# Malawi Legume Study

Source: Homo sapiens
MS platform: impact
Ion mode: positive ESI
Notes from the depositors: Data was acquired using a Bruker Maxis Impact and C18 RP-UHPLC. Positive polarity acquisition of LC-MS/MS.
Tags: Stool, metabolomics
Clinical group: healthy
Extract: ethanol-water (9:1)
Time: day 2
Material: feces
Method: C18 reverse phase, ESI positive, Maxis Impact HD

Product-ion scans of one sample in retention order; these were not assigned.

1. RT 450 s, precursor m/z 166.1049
83.0614(4)
84.0449(3)
107.0560(3)
109.1025(5)
122.0745(6)
124.0877(99)
125.0832(9)
148.0891(14)
164.0828(5)
166.1016(100)

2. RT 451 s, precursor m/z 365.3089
80.9427(13)
87.9724(21)
99.1031(16)
137.0561(13)
145.0302(11)
158.9657(13)
163.1091(15)
178.0608(12)
184.8694(13)
195.0641(13)
195.1234(12)
223.2068(11)
226.9525(17)
235.1309(12)
249.2156(13)
293.1782(10)
295.1504(17)
363.1753(10)
363.2537(16)
363.2914(17)
365.3105(100)

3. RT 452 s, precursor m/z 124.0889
83.0611(3)
99.9507(1)
124.0881(100)

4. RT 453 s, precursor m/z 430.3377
91.0548(4)
92.0635(5)
120.0821(37)
121.0870(9)
131.0573(6)
148.0728(4)
150.0657(3)
153.1234(5)
155.1054(4)
166.0631(3)
166.0869(100)
167.1010(9)
168.0423(4)
173.9935(4)
217.0793(3)
226.9558(13)
227.9563(7)
258.8182(3)
369.3181(3)
427.2860(5)
428.3131(7)
428.3732(3)

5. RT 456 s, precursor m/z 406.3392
121.0105(7)
166.0843(22)
177.0819(9)
195.1271(11)
206.8959(8)
224.0982(7)
231.1487(6)
287.0405(10)
291.0759(7)
303.1562(8)
311.2632(5)
324.1440(5)
327.2267(6)
330.2132(8)
336.9922(8)
337.1014(6)
343.1766(6)
347.2308(6)
360.3311(18)
404.2432(7)
404.3175(5)
406.3359(100)

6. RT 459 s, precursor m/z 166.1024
84.9647(5)
90.9769(4)
120.0188(3)
120.0800(4)
124.0883(73)
125.0758(10)
125.8558(3)
125.9797(4)
126.9958(4)
139.0734(4)
147.0942(3)
148.0926(6)
150.0697(3)
166.0993(100)

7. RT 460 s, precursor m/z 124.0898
83.0524(1)
84.0471(1)
94.9263(1)
107.0522(1)
116.9757(1)
124.0874(100)

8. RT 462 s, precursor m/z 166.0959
81.0431(4)
83.0594(4)
84.0405(7)
107.0606(5)
123.0900(4)
124.0878(77)
125.0712(9)
125.0887(5)
126.0193(5)
126.0834(3)
148.0926(4)
149.0955(3)
166.0998(100)

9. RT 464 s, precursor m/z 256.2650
97.1192(8)
105.0000(5)
112.1211(5)
122.0240(4)
174.1038(4)
187.2248(5)
230.0920(4)
238.2497(3)
239.1338(5)
256.2663(100)

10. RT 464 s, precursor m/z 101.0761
83.0885(100)
98.0026(83)

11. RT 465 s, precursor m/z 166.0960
81.0424(2)
84.0467(2)
84.9607(3)
85.0402(3)
108.0880(2)
124.0874(51)
125.0540(3)
125.0756(7)
126.0686(2)
127.0190(2)
138.0909(2)
149.0830(3)
166.0995(100)

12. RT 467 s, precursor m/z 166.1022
79.0502(5)
107.0597(6)
123.0982(7)
124.0879(93)
125.0345(7)
127.8528(5)
131.0496(6)
137.0947(4)
148.0791(8)
166.0995(100)

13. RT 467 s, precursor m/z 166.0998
84.0559(4)
85.0422(4)
105.0718(5)
107.0600(11)
120.0607(4)
124.0874(66)
125.0885(7)
147.0024(3)
149.0801(5)
166.1002(100)

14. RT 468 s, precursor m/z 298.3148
89.0645(5)
109.1039(6)
126.0624(5)
131.0689(7)
149.1361(5)
162.9129(7)
182.8821(5)
184.8917(9)
239.2365(5)
252.8784(8)
256.2704(12)
261.1272(4)
280.2733(7)
298.3148(100)

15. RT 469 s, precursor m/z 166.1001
84.0456(2)
85.0430(2)
109.0770(2)
124.0889(55)
125.0704(4)
125.0873(4)
126.0586(3)
166.0995(100)

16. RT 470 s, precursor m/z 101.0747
83.0860(16)
98.0088(6)
101.0728(100)

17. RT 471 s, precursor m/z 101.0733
83.0860(17)
89.0055(5)
97.9975(6)
101.0710(100)

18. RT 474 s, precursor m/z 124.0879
83.0608(2)
124.0884(100)

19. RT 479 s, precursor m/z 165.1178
84.0494(4)
84.0609(6)
107.0608(11)
110.0694(5)
119.9761(3)
124.0894(100)
125.0783(5)
165.1149(41)

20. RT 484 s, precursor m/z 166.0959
83.0612(6)
84.0477(3)
120.0861(3)
124.0890(88)
125.0854(4)
148.0900(12)
150.0690(3)
166.0993(100)

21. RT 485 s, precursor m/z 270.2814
80.9491(81)
97.1049(50)
140.1433(88)
148.0876(81)
159.0933(62)
172.0915(50)
186.1187(76)
200.2042(74)
230.1398(100)

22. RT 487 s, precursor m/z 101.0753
83.0901(14)
101.0727(100)

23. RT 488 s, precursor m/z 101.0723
83.0855(12)
84.9951(6)
89.0057(8)
101.0731(100)

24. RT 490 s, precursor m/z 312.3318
105.0293(5)
123.0796(3)
131.0797(5)
149.0607(30)
163.0973(4)
166.0771(5)
175.1266(5)
184.8901(6)
186.0347(4)
191.1004(5)
202.9040(3)
219.2196(6)
225.0903(4)
228.1495(3)
242.8520(11)
253.1445(6)
268.3010(3)
270.2608(6)
270.2852(16)
271.2735(7)
277.2561(3)
290.8647(5)
309.9587(3)
310.1250(4)
312.3319(100)

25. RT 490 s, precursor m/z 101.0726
83.0857(4)
97.0135(5)
101.0728(100)

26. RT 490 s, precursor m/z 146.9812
87.0188(7)
104.0459(15)
120.9730(4)
122.9742(12)
123.9657(100)
130.0294(21)
133.9662(7)
145.0789(5)
146.9813(23)

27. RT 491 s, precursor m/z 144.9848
85.0390(13)
103.0557(7)
104.0516(4)
121.9674(100)
122.9596(5)
123.9676(7)
131.9511(10)
131.9632(11)
135.9731(3)
144.9852(34)

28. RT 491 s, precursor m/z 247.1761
80.9473(3)
83.0608(4)
99.0757(6)
107.0663(4)
107.9710(8)
124.0891(100)
125.0956(4)
148.0903(14)
151.1146(4)
162.0995(3)
165.1223(13)
189.0815(3)
189.1172(4)
206.0912(3)
220.1345(4)
230.0343(4)
247.1783(9)

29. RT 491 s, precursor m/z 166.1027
81.0437(3)
83.0606(4)
84.0472(2)
121.0770(3)
123.0892(3)
124.0893(57)
125.0855(7)
125.1170(4)
126.0810(3)
127.0111(4)
137.1085(3)
147.0940(4)
148.0893(6)
149.0868(4)
150.0678(10)
151.0141(3)
166.1009(100)

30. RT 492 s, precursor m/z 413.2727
107.9685(8)
152.9712(8)
167.1142(8)
184.8947(5)
190.9076(6)
195.9765(11)
208.0519(9)
216.9239(7)
226.9414(5)
255.1680(12)
269.2158(5)
301.1315(8)
314.2343(5)
332.3234(6)
341.1586(5)
345.2382(8)
354.1122(7)
392.8791(6)
411.3652(9)
413.2732(100)

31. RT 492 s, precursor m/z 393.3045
113.1352(8)
149.0259(100)
151.0317(7)
167.0315(17)
168.0376(11)
171.0131(5)
204.7704(7)
224.8653(6)
226.9560(13)
241.2206(7)
253.1330(8)
262.9980(5)
279.1568(5)
279.1786(9)
332.2874(5)
333.2179(4)
338.1257(4)
353.0626(7)
353.4189(4)
391.1258(4)
393.3010(53)

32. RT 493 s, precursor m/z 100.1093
74.9287(19)
83.0905(17)
100.1126(100)

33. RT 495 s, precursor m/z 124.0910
83.0606(2)
107.0658(1)
124.0890(100)

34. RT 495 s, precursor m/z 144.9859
85.0402(7)
86.0344(3)
102.0763(3)
104.0486(11)
121.9682(100)
123.9658(5)
131.9652(10)
144.9828(24)

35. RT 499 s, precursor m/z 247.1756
80.9499(3)
124.0895(100)
125.0930(15)
148.0949(4)
165.1133(8)
166.1226(6)
185.0737(3)
188.0957(4)
190.0233(5)
206.1429(9)
220.0108(3)
245.0952(4)

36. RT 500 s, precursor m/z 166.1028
84.0467(5)
106.0377(2)
107.0619(3)
108.0047(3)
121.0850(2)
122.0769(2)
124.0893(54)
125.0720(8)
125.0900(13)
125.1124(2)
126.0708(2)
126.0967(2)
136.0856(2)
148.0897(9)
149.0858(3)
151.0134(2)
166.0997(100)

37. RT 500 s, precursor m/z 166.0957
83.0608(4)
84.0443(6)
85.0412(3)
124.0889(100)
124.1254(4)
125.0754(10)
126.0757(3)
148.0901(10)
159.8490(4)

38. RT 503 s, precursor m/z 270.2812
85.1071(6)
148.0856(5)
159.0748(4)
188.1264(3)
189.1195(5)
200.9540(3)
211.0471(4)
213.0869(3)
214.1186(4)
222.9798(3)
230.1429(7)
231.1067(4)
251.1351(4)
252.1325(3)
253.1057(3)
264.9997(4)
270.2830(100)

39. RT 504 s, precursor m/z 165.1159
83.0615(5)
84.0436(6)
84.0671(5)
107.0627(5)
122.0995(5)
123.0899(8)
124.0887(100)
125.0818(8)
126.0948(5)
129.0161(5)
138.1035(4)
139.0529(5)
147.0977(5)
148.0907(22)
149.0887(6)
165.1152(35)

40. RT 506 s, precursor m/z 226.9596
90.9437(10)
90.9782(100)
97.1067(10)
125.0771(11)
158.9682(35)
160.0261(8)
161.9747(11)
166.1219(10)
166.1378(8)
167.1239(8)
168.0435(6)
169.0279(7)
180.1427(5)
184.9905(11)
185.1117(12)
186.1006(7)
212.1217(6)

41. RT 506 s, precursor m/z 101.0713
83.0877(8)
90.0048(8)
98.0120(8)
99.0110(5)
101.0726(100)

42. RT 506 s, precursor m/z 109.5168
79.0015(26)
81.9188(30)
83.9996(43)
88.0045(56)
97.0101(100)
106.0169(45)

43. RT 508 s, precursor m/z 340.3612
80.9464(5)
88.0786(10)
95.0867(4)
111.0743(5)
137.0626(4)
158.9787(4)
163.0769(4)
184.8922(3)
202.9559(4)
204.9840(3)
214.1040(3)
216.9230(6)
229.1404(4)
243.2315(5)
249.1139(3)
253.8825(3)
270.9796(5)
280.1353(3)
282.8108(4)
295.0826(4)
296.1497(6)
303.7982(4)
321.2601(4)
338.0652(6)
338.1109(80)
338.1682(3)
340.3615(100)

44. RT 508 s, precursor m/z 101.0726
83.0856(12)
98.0057(4)
101.0705(100)

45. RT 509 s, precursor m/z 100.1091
84.0871(17)
97.0121(15)
98.0074(15)
100.1106(100)

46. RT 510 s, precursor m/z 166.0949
81.0468(2)
82.0439(2)
84.0388(4)
107.0605(4)
124.0870(70)
125.0697(3)
125.0897(5)
148.0854(5)
164.1711(2)
166.0966(100)

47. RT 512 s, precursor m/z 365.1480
90.9764(79)
105.0358(20)
158.9639(43)
162.9941(21)
167.0400(20)
169.0359(20)
184.8878(67)
193.0750(19)
226.9529(100)
227.0262(24)
233.9394(27)
235.1411(20)
236.9762(20)
240.9487(20)
242.2814(21)
243.1094(25)
252.8772(25)
268.3124(22)
296.9684(25)
307.1061(25)
307.1394(20)
312.1201(20)
320.7998(20)
321.9205(25)
323.9171(33)
331.2227(18)
363.2398(19)
363.3141(17)

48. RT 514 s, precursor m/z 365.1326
90.9757(54)
137.1356(24)
158.9650(41)
165.1140(24)
168.0384(17)
175.0515(25)
184.8877(33)
219.1243(17)
226.9546(100)
320.8635(14)
322.8034(14)
326.1458(15)
345.6712(36)
349.2584(21)
350.3102(16)
363.1925(19)

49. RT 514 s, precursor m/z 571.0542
81.0323(16)
90.9781(20)
113.1269(8)
117.0937(8)
162.9072(9)
169.0310(8)
177.1621(9)
184.8884(10)
186.1256(12)
187.1229(13)
213.0732(9)
215.1467(12)
244.1680(10)
247.8348(9)
250.1897(13)
285.8546(18)
351.2354(12)
361.0473(9)
369.1888(8)
370.0051(8)
419.9904(9)
438.2998(8)
457.8854(8)
522.8629(8)
551.3879(9)
553.5311(8)
568.2653(14)
571.0550(100)

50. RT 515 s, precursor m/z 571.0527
81.0295(45)
87.0415(14)
102.0685(12)
117.0910(14)
135.0004(12)
175.1326(10)
184.8838(14)
186.1270(12)
190.9035(16)
218.9194(12)
227.8097(12)
233.1757(17)
244.1655(11)
245.1196(11)
273.1849(29)
331.2332(12)
363.9136(11)
371.1008(11)
380.7462(12)
457.5177(14)
466.2403(11)
506.5478(12)
534.5325(11)
568.5738(24)
568.7043(11)
568.9314(13)
569.2935(13)
571.0530(100)

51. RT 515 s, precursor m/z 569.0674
81.0301(45)
82.9434(64)
115.0755(55)
117.0916(45)
123.0799(55)
154.8663(49)
165.0913(75)
175.1331(49)
187.1276(47)
200.1366(79)
215.1654(45)
226.9552(100)
247.8394(89)
248.1605(58)
287.9695(53)
289.1028(45)
296.0146(51)
301.2922(58)
311.3088(75)
327.3317(47)
337.0993(49)
337.1656(55)
430.9129(64)
462.8561(47)
516.4811(57)
524.3885(53)
526.7499(55)
566.9633(57)
